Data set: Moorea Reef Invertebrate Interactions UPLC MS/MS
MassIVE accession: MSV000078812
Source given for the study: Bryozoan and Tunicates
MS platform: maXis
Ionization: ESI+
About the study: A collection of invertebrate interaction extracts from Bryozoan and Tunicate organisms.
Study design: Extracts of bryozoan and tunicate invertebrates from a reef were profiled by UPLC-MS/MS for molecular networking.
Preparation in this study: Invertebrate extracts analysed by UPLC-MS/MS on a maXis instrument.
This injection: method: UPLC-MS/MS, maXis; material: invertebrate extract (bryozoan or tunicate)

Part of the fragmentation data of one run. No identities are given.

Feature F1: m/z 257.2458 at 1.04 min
++++ (>70%): m/z 234.9423; 236.9478
+++ (30-70%): m/z 128.0655; 131.0056; 156.9777; 166.9008; 187.9373; 192.9713; 194.9058; 200.9345; 216.9406; 219.9414; 236.9806; 252.9488

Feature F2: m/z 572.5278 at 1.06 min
++++ (>70%): m/z 526.5094
+++ (30-70%): m/z 130.9983; 149.0148; 331.1356; 493.1287; 519.5230; 535.8658
++ (10-30%): m/z 289.1005; 332.2042; 432.8634; 446.0764; 455.8543; 527.0018; 535.4957

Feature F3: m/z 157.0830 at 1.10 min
++++ (>70%): m/z 134.9417
+++ (30-70%): m/z 88.9502; 97.9898; 99.9507; 106.8792; 115.9702; 116.0409; 118.8819; 124.9699; 133.9760; 138.9519; 140.9449; 142.9876; 152.9484

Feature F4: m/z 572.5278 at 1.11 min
++++ (>70%): m/z 526.5007
+++ (30-70%): m/z 131.0038; 137.1339; 203.0688; 356.9406; 398.9319; 399.8541; 433.3765; 489.2669; 527.0007; 535.5020; 535.9899; 547.0285; 566.8311

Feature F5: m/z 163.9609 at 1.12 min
++++ (>70%): m/z 97.9603; 132.0073; 135.0325; 142.9849
+++ (30-70%): m/z 95.9899; 104.0097; 113.9974; 116.9364; 133.9774; 134.9730; 135.9764; 140.9803; 143.9883; 145.8247

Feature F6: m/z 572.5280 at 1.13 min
++++ (>70%): m/z 526.5082
+++ (30-70%): m/z 480.9958; 482.5107
++ (10-30%): m/z 115.0361; 301.2097; 319.1109; 338.2088; 427.8911; 431.9284; 432.9294; 461.3230; 485.8983; 527.9618; 540.0173

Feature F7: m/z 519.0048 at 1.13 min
++++ (>70%): m/z 442.4883; 451.4864; 480.4769; 507.5013
+++ (30-70%): m/z 233.0320; 340.9320; 345.9449; 406.9407; 424.9011; 433.4923; 444.9762; 451.9918; 455.3234; 465.4676

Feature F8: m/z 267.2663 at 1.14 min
++++ (>70%): m/z 149.0135; 230.9357
+++ (30-70%): m/z 123.0843; 132.0050; 134.9416; 173.0801; 173.9316; 182.9322; 198.9293; 228.8849; 234.9435; 239.8705; 239.9414; 248.9640

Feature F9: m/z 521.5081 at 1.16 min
++++ (>70%): m/z 507.4961
+++ (30-70%): m/z 321.8739; 378.4525; 386.4770; 388.8972; 390.9316; 400.0010; 424.9717; 434.8806; 442.4707; 449.6961; 498.5018; 498.9845; 516.5087

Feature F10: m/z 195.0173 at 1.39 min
++++ (>70%): m/z 152.9485; 156.9588; 174.9715
+++ (30-70%): m/z 87.0440; 105.0711; 109.1009; 131.0002; 131.0263; 134.9424; 137.0685; 137.9734; 149.0194; 170.9626; 176.9869

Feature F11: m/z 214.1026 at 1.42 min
++++ (>70%): m/z 116.9315; 152.9509
+++ (30-70%): m/z 106.9633; 107.9839; 116.9767; 133.9796; 134.9483; 157.9607; 161.9781; 174.9824; 176.9807
++ (10-30%): m/z 138.9634; 156.9717; 168.9727

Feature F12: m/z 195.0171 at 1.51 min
++++ (>70%): m/z 130.9989; 174.9713
+++ (30-70%): m/z 116.9338; 131.0195; 138.9682; 140.9518; 149.0146; 156.9644; 165.0020; 172.9518; 173.0828; 174.9901; 176.9267; 179.0575

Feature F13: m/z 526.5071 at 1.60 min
++++ (>70%): m/z 131.0013
+++ (30-70%): m/z 369.8804; 449.1855; 469.1518; 470.5142; 489.4731; 507.5017
++ (10-30%): m/z 269.0606; 311.2681; 361.2103; 449.8855; 487.1591; 492.9777; 506.8299

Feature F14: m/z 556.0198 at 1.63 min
++++ (>70%): m/z 388.9009; 479.9970
+++ (30-70%): m/z 131.0013; 333.0671; 367.9398; 434.8762; 440.8784; 445.8028; 455.9301; 466.9101; 468.4155; 471.8311; 518.9920; 527.0203

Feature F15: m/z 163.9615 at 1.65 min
++++ (>70%): m/z 133.9775; 142.9860
+++ (30-70%): m/z 97.9571; 106.9613; 109.9919; 113.9994; 127.9371; 145.9626; 151.0219; 154.9530; 163.9586
++ (10-30%): m/z 90.8839; 116.9768; 134.9715

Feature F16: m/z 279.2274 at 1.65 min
++++ (>70%): m/z 152.9540
+++ (30-70%): m/z 88.9564; 121.0296; 175.9122; 178.0368; 185.9003; 200.9455; 202.9636; 210.9666; 212.9211; 216.9421; 230.9286; 234.9516; 251.9429

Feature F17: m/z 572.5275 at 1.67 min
++++ (>70%): m/z 526.5134
+++ (30-70%): m/z 223.0633; 392.8485; 432.8499; 451.4939; 461.3862; 472.1849; 473.8590; 475.1458; 526.9922; 527.0204; 535.5468
++ (10-30%): m/z 377.2417; 440.9233

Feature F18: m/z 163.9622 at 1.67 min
++++ (>70%): m/z 142.9802
+++ (30-70%): m/z 124.9757; 133.9786; 148.0151
++ (10-30%): m/z 104.9936; 112.9569; 113.9993; 132.9984; 138.0528; 140.0262; 143.0087; 143.9832; 144.9778; 149.0508

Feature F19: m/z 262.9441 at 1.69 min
++++ (>70%): m/z 234.9425
+++ (30-70%): m/z 126.0343; 130.9968; 134.9392; 134.9923; 143.9945; 208.9291; 214.9196; 243.0847; 244.9323; 246.9369
++ (10-30%): m/z 196.9116; 227.0379; 228.9419

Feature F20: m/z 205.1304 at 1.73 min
++++ (>70%): m/z 120.9536; 138.9625; 156.9699
+++ (30-70%): m/z 104.9602; 153.9717; 156.9326; 164.9866; 174.9816; 186.9622; 203.0742
++ (10-30%): m/z 140.9781; 175.0032; 177.1277; 194.9960

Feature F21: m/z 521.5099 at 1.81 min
++++ (>70%): m/z 451.4922
+++ (30-70%): m/z 338.8454; 340.9245; 498.4868
++ (10-30%): m/z 312.9971; 356.9632; 424.9582; 424.9869; 437.3228; 438.8798; 442.4905; 442.9937; 467.9035; 507.4930

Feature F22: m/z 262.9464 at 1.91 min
++++ (>70%): m/z 244.9349
+++ (30-70%): m/z 125.0072; 143.9833; 152.9544; 162.0063; 164.9946; 178.1142; 198.9631; 199.0641; 221.9217; 227.8932; 237.0726; 239.1535; 239.9539

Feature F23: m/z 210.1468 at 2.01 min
++++ (>70%): m/z 134.9408
+++ (30-70%): m/z 97.9860; 112.9910; 115.9682; 122.9697; 124.9722; 138.9591; 140.9757; 142.9867; 151.0198; 156.9778; 174.9677; 184.9651; 194.9881

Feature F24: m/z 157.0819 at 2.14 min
++++ (>70%): m/z 106.9608; 124.9731; 133.9792; 134.9401
+++ (30-70%): m/z 78.0238; 97.9564; 116.9352; 138.9262; 138.9557; 142.9825; 143.9764; 152.9562
++ (10-30%): m/z 70.9133; 99.9607

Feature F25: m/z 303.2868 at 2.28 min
++++ (>70%): m/z 263.9056
+++ (30-70%): m/z 151.0101; 164.9896; 172.0327; 191.0506; 209.8679; 216.9398; 228.8823; 231.9134; 233.9016; 234.9400; 248.9439; 269.9168; 282.9016

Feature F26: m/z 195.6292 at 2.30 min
++++ (>70%): m/z 174.9744
+++ (30-70%): m/z 134.9400; 152.9512; 156.9617
++ (10-30%): m/z 55.0163; 107.0212; 109.9567; 131.0048; 150.0949; 154.9633; 154.9980; 158.9677; 168.9190; 188.9655

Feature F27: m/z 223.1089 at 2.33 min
++++ (>70%): m/z 131.0011; 152.9489; 184.9749
+++ (30-70%): m/z 97.9662; 112.9931; 134.0076; 134.9426; 163.0231; 164.9844; 165.0048; 166.9624; 171.9647; 200.9459; 208.9266

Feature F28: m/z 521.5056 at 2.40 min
++++ (>70%): m/z 233.2023; 341.9834; 390.9124; 395.4838; 412.3514
+++ (30-70%): m/z 279.0307; 312.9588; 330.1483; 376.8565; 381.9899; 386.4734; 397.4715; 412.8807; 418.8919

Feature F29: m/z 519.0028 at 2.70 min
++++ (>70%): m/z 424.4760; 498.4919
+++ (30-70%): m/z 170.9803; 368.9713; 413.8998; 425.4716; 425.8245; 442.4847; 452.2520; 498.9806; 499.5033; 501.5609; 507.5074; 516.5038

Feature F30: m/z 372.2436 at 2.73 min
++++ (>70%): m/z 354.8803
+++ (30-70%): m/z 216.8898; 252.9199; 288.9856; 318.8610; 318.9123; 319.8720; 322.9315; 329.1950; 336.8498; 351.3600; 353.3986; 355.8880; 356.8724

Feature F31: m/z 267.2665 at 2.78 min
++++ (>70%): m/z 131.0028
+++ (30-70%): m/z 98.9709; 113.1095; 129.0241; 149.0149; 178.9036; 181.9653; 183.9669; 189.0271; 190.9324; 232.9201; 234.9339; 234.9561; 246.8958

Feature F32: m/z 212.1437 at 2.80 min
++++ (>70%): m/z 133.9773
+++ (30-70%): m/z 115.9725; 123.0051; 142.9839; 200.9461
++ (10-30%): m/z 96.9277; 97.9565; 98.9551; 114.9850; 128.9495; 134.9742; 145.9498; 152.9508; 172.9691

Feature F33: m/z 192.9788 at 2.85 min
++++ (>70%): m/z 116.9318
+++ (30-70%): m/z 106.0727; 122.0595; 124.9716; 132.9001; 134.0629; 134.9487; 135.0596; 136.9353; 139.0667; 149.0100; 150.0917; 152.9490; 176.9746

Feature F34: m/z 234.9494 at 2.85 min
++++ (>70%): m/z 234.9499
+++ (30-70%): m/z 131.0006; 168.9266; 198.9265
++ (10-30%): m/z 148.9444; 149.0073; 149.1120; 152.9544; 165.9156; 189.1664; 190.0511; 192.9521; 207.0220; 218.9435

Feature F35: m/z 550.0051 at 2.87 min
++++ (>70%): m/z 526.5024; 527.0001
+++ (30-70%): m/z 109.1011; 284.0834; 421.8074; 430.8917; 431.8708; 451.4822; 458.8956; 462.9334; 507.4981; 509.0002; 509.9994; 519.0004

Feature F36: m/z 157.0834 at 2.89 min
++++ (>70%): m/z 116.9332; 124.9752; 133.9803
+++ (30-70%): m/z 87.1036; 88.9530; 97.9604; 113.9626; 114.0931; 115.9746; 140.9733; 140.9898; 142.9806; 151.0344; 152.9491

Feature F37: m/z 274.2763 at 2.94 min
++++ (>70%): m/z 234.9497
+++ (30-70%): m/z 51.0455; 66.9294; 100.9914; 115.0361; 152.9568; 160.9902; 164.9741; 170.9022; 170.9620; 170.9880; 184.9879; 201.9509; 252.9608

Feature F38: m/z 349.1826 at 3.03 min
++++ (>70%): m/z 349.1834
+++ (30-70%): m/z 111.1088; 197.1130; 199.0586; 212.9187; 232.8532; 249.1478; 254.0441; 266.0940; 290.9026
++ (10-30%): m/z 179.1164; 194.9104; 251.9529; 286.9976

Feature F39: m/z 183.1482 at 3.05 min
++++ (>70%): m/z 142.9817
+++ (30-70%): m/z 106.9635; 115.9654; 120.9501; 133.9779; 134.9810; 138.9649; 143.9859; 154.9557; 172.0925
++ (10-30%): m/z 98.9589; 126.9673; 156.9739; 174.9851

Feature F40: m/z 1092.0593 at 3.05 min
++++ (>70%): m/z 171.0594
+++ (30-70%): m/z 172.0656; 991.5210
++ (10-30%): m/z 50.0669; 167.0627; 505.1931; 549.3990; 792.6263; 832.8481; 885.5695; 944.0232; 944.9864; 946.9894; 967.1222

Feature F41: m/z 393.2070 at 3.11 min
++++ (>70%): m/z 393.2113
+++ (30-70%): m/z 149.0213
++ (10-30%): m/z 167.1990; 208.8172; 215.8920; 269.9295; 295.1172; 309.9365; 315.9248; 364.8564
+ (<10%): m/z 145.0954; 331.1427; 355.8779; 390.8728

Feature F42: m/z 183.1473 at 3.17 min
++++ (>70%): m/z 133.9762; 156.9734
+++ (30-70%): m/z 88.9529; 97.9525; 120.9494; 120.9949; 122.9763; 124.9697; 129.0240; 140.9803; 142.9804
++ (10-30%): m/z 98.9669; 138.9637; 174.9791

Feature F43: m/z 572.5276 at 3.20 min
++++ (>70%): m/z 230.1115; 526.5026; 526.9938
+++ (30-70%): m/z 289.0971; 386.8411; 389.1997; 392.8496; 394.2029; 433.4348; 433.4679; 450.8572; 464.4858; 499.0117; 517.8064

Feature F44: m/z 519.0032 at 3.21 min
++++ (>70%): m/z 395.4828
+++ (30-70%): m/z 442.4845; 451.4918; 460.4824; 480.4805; 498.9942; 508.4847
++ (10-30%): m/z 360.9277; 425.1928; 436.3384; 451.9942; 454.0092; 498.4850; 507.4806

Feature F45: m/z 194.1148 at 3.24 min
++++ (>70%): m/z 116.9306; 152.9471
+++ (30-70%): m/z 92.0483; 107.0110; 113.0059; 133.9824; 134.9516; 150.0535; 157.0028; 169.0793; 174.9669; 176.8980; 182.9056
++ (10-30%): m/z 152.9102

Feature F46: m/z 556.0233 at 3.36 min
++++ (>70%): m/z 462.9216; 463.9375; 481.5026; 526.5078
+++ (30-70%): m/z 205.1263; 231.1023; 388.8076; 397.8604; 432.8513; 448.8747; 464.2674; 481.8955; 507.4716; 513.2905

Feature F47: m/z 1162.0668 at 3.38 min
++++ (>70%): m/z 241.0667
++ (10-30%): m/z 177.1546; 239.0859; 242.0779; 943.9970
+ (<10%): m/z 181.0595; 241.2003; 242.2115; 263.0014; 388.4076; 615.4509; 909.4821; 1075.5377; 1120.9900

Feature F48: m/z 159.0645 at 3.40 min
++++ (>70%): m/z 98.9748
+++ (30-70%): m/z 138.9568; 142.9844
++ (10-30%): m/z 90.9467; 106.9609; 113.9572; 113.9954; 116.9770; 120.9402; 129.9497; 130.9288; 133.9731; 136.0090; 136.9384

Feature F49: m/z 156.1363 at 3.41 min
++++ (>70%): m/z 115.9682; 133.9778; 134.9434; 142.9806; 152.9495
+++ (30-70%): m/z 98.9724; 106.9657; 124.9695; 134.9787; 135.9417; 138.9685
++ (10-30%): m/z 121.9507; 134.9603; 139.9997

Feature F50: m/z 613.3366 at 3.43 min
++++ (>70%): m/z 613.3356
+++ (30-70%): m/z 446.8693
++ (10-30%): m/z 128.1152; 159.0706; 190.0430; 370.9111; 373.1131; 381.1937; 383.0717; 395.2978; 418.9736; 500.2525; 502.9386; 611.3378

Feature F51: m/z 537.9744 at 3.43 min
++++ (>70%): m/z 498.4966
+++ (30-70%): m/z 364.9674; 442.4904; 451.9940; 482.8853; 493.5797; 507.4961; 508.4848; 519.0340
++ (10-30%): m/z 451.4886; 480.4887; 489.4907; 498.9810; 508.0083

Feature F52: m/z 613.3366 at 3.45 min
++++ (>70%): m/z 613.3388
++ (10-30%): m/z 135.0020; 272.9119; 331.2194; 354.3980; 406.2798; 427.9496; 431.8839; 439.7815; 472.8526; 497.2456; 534.9738; 599.6996; 604.4384

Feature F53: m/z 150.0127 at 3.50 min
++++ (>70%): m/z 116.9276
+++ (30-70%): m/z 109.0244; 111.9680; 118.9689; 119.0643; 134.0814
++ (10-30%): m/z 103.0506

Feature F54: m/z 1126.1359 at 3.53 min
++++ (>70%): m/z 205.1308
++ (10-30%): m/z 203.0550; 203.1088; 207.0967; 209.1109; 856.6080; 896.0903; 930.6828; 945.0089; 950.2377
+ (<10%): m/z 201.0787; 802.6659; 887.6142; 1046.7010

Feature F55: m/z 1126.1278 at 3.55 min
++++ (>70%): m/z 205.1303
+++ (30-70%): m/z 206.1300
++ (10-30%): m/z 64.0757; 135.0043; 205.1606; 521.8521; 817.6626; 904.4214; 943.9893
+ (<10%): m/z 872.0804; 895.6559; 944.1043; 984.6829; 1084.5853

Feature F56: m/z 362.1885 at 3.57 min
++++ (>70%): m/z 183.1472; 226.9906; 277.0909; 320.8906; 335.2132
+++ (30-70%): m/z 166.9294; 169.0174; 197.9967; 205.1274; 232.9749; 245.1271; 249.0853; 258.9435; 360.2180

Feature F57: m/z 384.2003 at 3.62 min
++++ (>70%): m/z 205.1280; 299.8961; 313.2085; 331.2111; 384.2017
+++ (30-70%): m/z 215.0921; 223.0401; 255.8860; 288.1476; 308.8975; 325.2193; 366.9262; 368.2419; 381.1933

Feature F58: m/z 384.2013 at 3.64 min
++++ (>70%): m/z 384.1985
+++ (30-70%): m/z 205.1279; 211.0652; 241.9483; 251.0633; 297.1641; 312.8989; 331.2109; 341.2702; 343.9097; 347.9123; 350.8679; 355.1167; 364.9072

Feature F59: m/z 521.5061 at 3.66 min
++++ (>70%): m/z 498.4962; 498.9983; 507.5020
+++ (30-70%): m/z 68.9358; 301.9041; 395.9849; 404.4939; 405.4898; 428.8381; 442.4785; 451.4863; 460.4949; 470.2001; 480.4821

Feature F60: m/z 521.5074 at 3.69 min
++++ (>70%): m/z 395.4832; 451.4857; 498.4930
+++ (30-70%): m/z 442.4883; 450.5150; 460.4947; 480.4815; 507.4966
++ (10-30%): m/z 144.9422; 313.3247; 395.9936; 429.8394; 442.9878; 490.4908

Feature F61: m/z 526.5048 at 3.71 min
++++ (>70%): m/z 131.0007; 249.1288
+++ (30-70%): m/z 318.9654; 355.8892; 385.8909; 412.8724; 419.8408; 429.2665; 443.1711; 446.8160; 462.5116; 523.3000; 523.3426; 526.5051

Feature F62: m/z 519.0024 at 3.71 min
++++ (>70%): m/z 498.4940
+++ (30-70%): m/z 376.0113; 391.8723; 395.4813; 401.9848; 404.4970; 424.4838; 451.4865; 461.0157; 462.9223; 480.4711; 489.4694; 499.0115; 507.4922

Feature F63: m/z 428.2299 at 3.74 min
++++ (>70%): m/z 428.2308
+++ (30-70%): m/z 233.9470; 277.1798; 295.9824; 306.0794; 306.9290; 328.4050; 342.9698; 356.8730; 359.2404; 381.1856; 386.6533; 409.8470; 410.2900

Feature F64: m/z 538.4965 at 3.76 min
++++ (>70%): m/z 498.4904; 507.5016
+++ (30-70%): m/z 133.0814; 464.8817; 480.4810; 498.9863
++ (10-30%): m/z 188.0984; 300.8822; 318.2804; 451.4916; 460.5122; 507.9950; 516.4902; 518.9930

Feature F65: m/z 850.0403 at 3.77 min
++++ (>70%): m/z 808.0078
+++ (30-70%): m/z 603.3723; 611.0818; 611.2490
++ (10-30%): m/z 190.8609; 329.0255; 418.3955; 498.8208; 515.8306; 677.8512; 683.4294; 700.2327; 753.6844; 808.0612

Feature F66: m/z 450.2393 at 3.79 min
++++ (>70%): m/z 450.2391
+++ (30-70%): m/z 160.0656; 225.8294; 230.9664; 233.0750; 317.9153; 323.2214; 346.9415; 348.9003; 366.2264; 376.8609; 414.8517; 432.8557; 448.2726

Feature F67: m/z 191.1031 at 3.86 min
++++ (>70%): m/z 152.9545
+++ (30-70%): m/z 102.9941; 131.0012; 138.1000; 138.9615; 140.9734; 161.9583; 164.9589; 165.9772; 166.0336; 170.9725; 174.9774; 176.0445; 176.9694

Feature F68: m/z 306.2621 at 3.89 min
++++ (>70%): m/z 146.1160; 244.2254
+++ (30-70%): m/z 149.0125; 156.1727; 194.1365; 200.2027
++ (10-30%): m/z 132.0995; 152.0187; 182.1826; 189.9634; 202.2026; 245.8914; 263.9029; 306.2657

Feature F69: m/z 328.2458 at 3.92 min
++++ (>70%): m/z 328.2479
+++ (30-70%): m/z 177.9231
++ (10-30%): m/z 105.0346; 143.0424; 153.0233; 211.9562; 212.0459; 212.0691; 222.8887; 251.9213; 269.9134; 277.8326; 285.1708; 311.0406

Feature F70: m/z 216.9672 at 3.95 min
++++ (>70%): m/z 174.9825
+++ (30-70%): m/z 80.8887; 97.0981; 110.0714; 113.9614; 119.9666; 130.9970; 134.9425; 148.9202; 149.0075; 152.9593; 179.9878; 198.0020; 210.0781

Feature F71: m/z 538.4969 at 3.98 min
++++ (>70%): m/z 395.4816
+++ (30-70%): m/z 135.0018; 324.2338; 376.4358; 380.3900; 386.9663; 390.9281; 428.8517; 442.4864; 446.8615; 447.8763; 451.4932; 466.7175; 480.5035

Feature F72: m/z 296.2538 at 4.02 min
++++ (>70%): m/z 149.0083; 165.9618; 278.9046
+++ (30-70%): m/z 103.0869; 133.0997; 134.0169; 136.0484; 143.9980; 152.9520; 154.9435; 201.0813; 211.9736; 218.9363; 239.9694

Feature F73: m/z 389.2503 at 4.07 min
++++ (>70%): m/z 389.2499
+++ (30-70%): m/z 117.8390; 149.0241; 151.1933; 208.9956; 223.0104; 228.9543; 298.8844; 299.2180; 302.8795; 310.1502; 310.9319; 314.8688; 352.8715

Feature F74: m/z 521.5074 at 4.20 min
++++ (>70%): m/z 442.4825; 451.4928; 507.4894
+++ (30-70%): m/z 188.9805; 352.1956; 413.2566; 432.9545; 452.4973; 460.5120; 460.9902; 480.4746; 498.6075; 498.9979; 518.9883

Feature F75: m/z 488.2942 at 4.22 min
++++ (>70%): m/z 488.2964
++ (10-30%): m/z 154.0437; 184.0694; 229.0749; 241.0244; 292.8906; 322.9137; 396.4811; 398.8490; 413.2569
+ (<10%): m/z 161.1342; 313.0329; 379.8551; 386.9000

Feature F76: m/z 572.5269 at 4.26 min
++++ (>70%): m/z 526.5034; 527.0076
+++ (30-70%): m/z 217.0832; 255.1549; 396.9642; 397.1069; 451.3389; 451.4952; 463.2436; 488.2823; 493.1686; 508.8345; 528.0035; 535.2999

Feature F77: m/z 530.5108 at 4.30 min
++++ (>70%): m/z 437.1922
+++ (30-70%): m/z 216.0207; 363.9908; 440.1980; 442.5087; 455.0096; 499.4871; 507.4847; 507.5128; 519.0174
++ (10-30%): m/z 353.8697; 354.1279; 364.3134; 469.0880

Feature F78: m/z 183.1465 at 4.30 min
++++ (>70%): m/z 133.9834
+++ (30-70%): m/z 104.9592; 106.9615; 115.9981; 116.9275; 124.9726; 131.9708; 134.9415; 138.9637; 142.9841; 156.9727; 163.9538; 164.9562; 174.9759

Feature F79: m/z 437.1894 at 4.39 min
++++ (>70%): m/z 437.1870
++ (10-30%): m/z 265.0694; 290.8919; 303.1245; 307.0263; 318.9012; 324.9070; 328.8843; 332.8930; 336.2396; 347.8934; 358.3546; 367.3451; 375.3553

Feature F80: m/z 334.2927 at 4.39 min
++++ (>70%): m/z 242.2455; 334.2968
+++ (30-70%): m/z 130.9966; 149.0093; 257.9612; 258.9076; 272.2564; 276.9048; 286.2791; 291.9003; 308.9063; 311.1911; 313.9374; 316.2924

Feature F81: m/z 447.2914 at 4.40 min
++++ (>70%): m/z 447.2889
++ (10-30%): m/z 151.1442; 155.0646; 157.1022; 221.1074; 223.9259; 262.9171; 308.2054; 317.3474; 366.8840; 372.8973; 398.7529; 405.2171; 445.2698

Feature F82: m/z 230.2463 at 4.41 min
++++ (>70%): m/z 168.9228
+++ (30-70%): m/z 118.9361; 124.9715; 130.9969; 152.9420; 153.0256; 156.9702; 156.9901; 168.1390; 170.9671; 174.9850; 176.9903; 212.9213; 213.8743

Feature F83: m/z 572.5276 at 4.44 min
++++ (>70%): m/z 526.4979
+++ (30-70%): m/z 147.1028; 453.2928; 527.0021
++ (10-30%): m/z 131.0016; 340.6567; 391.1087; 437.1937; 446.8789; 490.1732; 490.2969; 499.2024; 507.5292; 510.7830

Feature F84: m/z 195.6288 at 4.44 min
++++ (>70%): m/z 134.9416; 156.9640
+++ (30-70%): m/z 101.9349; 120.0864; 133.0652; 136.1295; 138.9554; 140.9632; 147.9919; 152.9574; 153.9719; 169.0687; 173.9998; 174.9799

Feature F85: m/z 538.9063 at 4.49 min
++++ (>70%): m/z 268.2212; 395.4850; 451.4925; 460.4733
+++ (30-70%): m/z 234.9031; 296.2492; 306.0618; 360.3984; 389.8471; 417.1917; 419.9221; 433.4815; 442.4804; 446.8533

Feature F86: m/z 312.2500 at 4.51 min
++++ (>70%): m/z 258.8882; 294.9218
+++ (30-70%): m/z 118.0203; 141.0463; 148.0886; 149.0146; 177.1331; 199.1481; 260.9085; 270.9400; 276.9053; 278.8975; 286.9297
++ (10-30%): m/z 290.9089

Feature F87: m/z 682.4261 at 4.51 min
++++ (>70%): m/z 437.1941
+++ (30-70%): m/z 438.1946
++ (10-30%): m/z 93.8814; 269.2239; 309.0649; 378.4562; 389.1207; 463.9195; 477.7904; 516.1144; 529.7637; 563.7946; 588.7503; 604.8525

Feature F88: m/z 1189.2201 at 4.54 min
++++ (>70%): m/z 268.2248
+++ (30-70%): m/z 247.0986; 267.1570; 270.2237; 550.6677; 636.0577; 672.7026; 944.9827
++ (10-30%): m/z 263.1107; 270.9795; 882.1266; 1024.5273; 1112.0101; 1129.8030

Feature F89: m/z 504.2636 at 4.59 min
++++ (>70%): m/z 504.2670
+++ (30-70%): m/z 165.1914; 265.9220; 295.1959; 319.8542; 321.2251; 322.2633; 324.2122; 343.4010; 346.8447; 360.2627; 372.0033; 382.8728; 471.3782

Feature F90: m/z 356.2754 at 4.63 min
++++ (>70%): m/z 356.2736
+++ (30-70%): m/z 212.9170
++ (10-30%): m/z 95.0530; 151.0711; 183.0265; 229.1380; 233.8892; 244.1313; 271.9857; 273.1054; 275.9164; 282.9181; 307.0929; 314.9288

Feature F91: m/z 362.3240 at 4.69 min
++++ (>70%): m/z 300.2888
++ (10-30%): m/z 132.1015; 146.1179; 240.2620; 256.2605; 301.2974; 362.3249
+ (<10%): m/z 132.9689; 181.0808; 257.3101; 262.1664; 269.9002; 301.3307; 344.3156
